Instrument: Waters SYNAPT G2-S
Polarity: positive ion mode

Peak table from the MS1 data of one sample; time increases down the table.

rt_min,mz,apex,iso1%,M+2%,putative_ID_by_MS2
8.52,269.2253,2.1e4,-,-,
8.52,203.1789,1.5e4,-,-,
8.52,125.0001,1.3e4,-,-,
8.52,369.3529,6.1e3,-,-,
8.52,287.2361,4.6e3,-,-,
8.52,131.0857,4.2e3,-,-,
8.52,497.1579,4.2e3,-,-,
8.52,171.1164,4.0e3,-,-,
8.52,133.1010,4.0e3,-,-,
8.52,157.1009,3.4e3,-,-,
8.52,128.0620,3.2e3,-,-,
8.52,117.0700,3.1e3,-,-,
8.52,121.1013,2.8e3,-,-,
8.52,147.1170,2.8e3,-,-,
8.52,185.1317,2.8e3,-,-,
8.52,107.0858,2.1e3,-,-,
8.52,572.2920,2.0e3,-,-,
8.52,143.0854,1.8e3,-,-,
8.60,504.3040,4.3e4,-,-,
8.60,301.2148,1.7e4,-,-,
8.60,277.2151,1.2e4,-,-,
8.60,341.2064,8.2e3,-,-,
8.60,283.2047,2.1e3,-,-,
8.60,623.3485,1.9e3,58,-,
8.66,665.4406,1.1e5,-,-,
8.66,528.3050,3.5e4,29,-,
8.66,387.2872,2.5e4,-,-,
8.66,681.4141,1.7e4,-,-,
8.66,465.2838,4.8e3,-,-,
8.66,799.5271,3.1e3,-,-,
8.66,357.2020,2.8e3,-,-,
8.72,445.3113,3.8e5,-,-,
8.72,401.2855,3.7e5,19,-,
8.72,489.3373,3.7e5,23,-,
8.72,533.3630,3.6e5,25,-,
8.72,357.2596,3.0e5,-,-,
8.72,577.3888,2.9e5,27,-,
8.72,313.2335,2.1e5,15,-,
8.72,621.4147,1.7e5,29,-,
8.72,572.4333,5.3e4,-,-,
8.72,549.3367,4.9e4,-,-,
8.72,505.3098,4.7e4,24,-,
8.72,593.3624,4.3e4,-,-,
8.72,269.2076,4.3e4,-,-,
8.72,616.4590,3.2e4,-,-,
8.72,637.3882,3.1e4,-,-,
8.72,423.3292,2.8e4,-,-,
8.72,363.2870,2.5e4,-,-,
8.72,461.2854,2.2e4,-,-,
8.72,279.2309,2.0e4,-,-,
8.72,335.2772,1.9e4,-,-,
8.72,417.2595,1.1e4,-,-,
8.72,319.2234,8.6e3,-,-,
8.72,329.2072,8.3e3,-,-,
8.72,508.3364,8.1e3,-,-,
8.72,195.1221,5.2e3,-,-,
8.81,546.3516,4.0e4,32,-,
8.81,303.2304,3.8e4,-,-,
8.81,349.2718,1.5e4,-,-,
8.81,321.2404,8.7e3,-,-,
8.81,343.2223,8.6e3,-,-,
8.81,215.1789,8.1e3,-,-,
8.81,506.3570,4.3e3,-,-,
8.81,175.1478,4.0e3,-,-,
8.81,785.6515,2.3e3,-,-,
8.81,243.2096,2.0e3,-,-,
8.87,365.1342,5.0e4,-,-,
8.87,577.5136,3.7e3,-,-,
8.87,526.3127,2.1e3,-,-,
8.95,496.3376,5.1e6,28,4,LPC 16:0; C24H50NO7P [M+H]+
8.95,518.3188,6.4e5,24,-,C24H50NNaO7P+
8.95,544.3345,3.0e5,25,-,
8.95,184.0731,2.6e5,5,-,
8.95,478.3265,1.4e5,24,-,
8.95,459.2460,6.0e4,-,-,
8.95,534.2924,5.7e4,-,-,
8.95,104.1071,5.1e4,-,-,
8.95,454.2901,3.3e4,-,-,
8.95,339.2879,2.6e4,25,-,
8.95,530.3207,2.4e4,28,-,
8.95,524.2961,1.6e4,-,-,
8.95,313.2725,1.3e4,-,-,
8.95,125.0001,9.4e3,-,-,
8.95,240.0987,9.1e3,-,-,
8.95,476.2730,4.2e3,-,-,
9.02,480.3061,6.0e4,-,-,LPE 18:1; C23H46NO7P [M+H]+
9.02,504.3416,4.9e4,-,-,
9.02,371.2752,1.9e4,-,-,
9.02,415.3011,1.7e4,-,-,
9.02,462.2954,1.2e4,-,-,
9.02,327.2495,9.3e3,-,-,
9.02,502.2883,8.7e3,-,-,
9.02,177.1637,3.8e3,-,-,
9.02,652.3797,2.9e3,-,-,
9.10,285.2203,1.6e4,-,-,
9.10,549.3717,8.7e3,-,-,
9.10,636.3832,5.7e3,-,-,
9.10,267.2096,5.6e3,-,-,
9.10,658.3642,4.0e3,-,-,
9.16,510.3527,8.8e4,-,-,
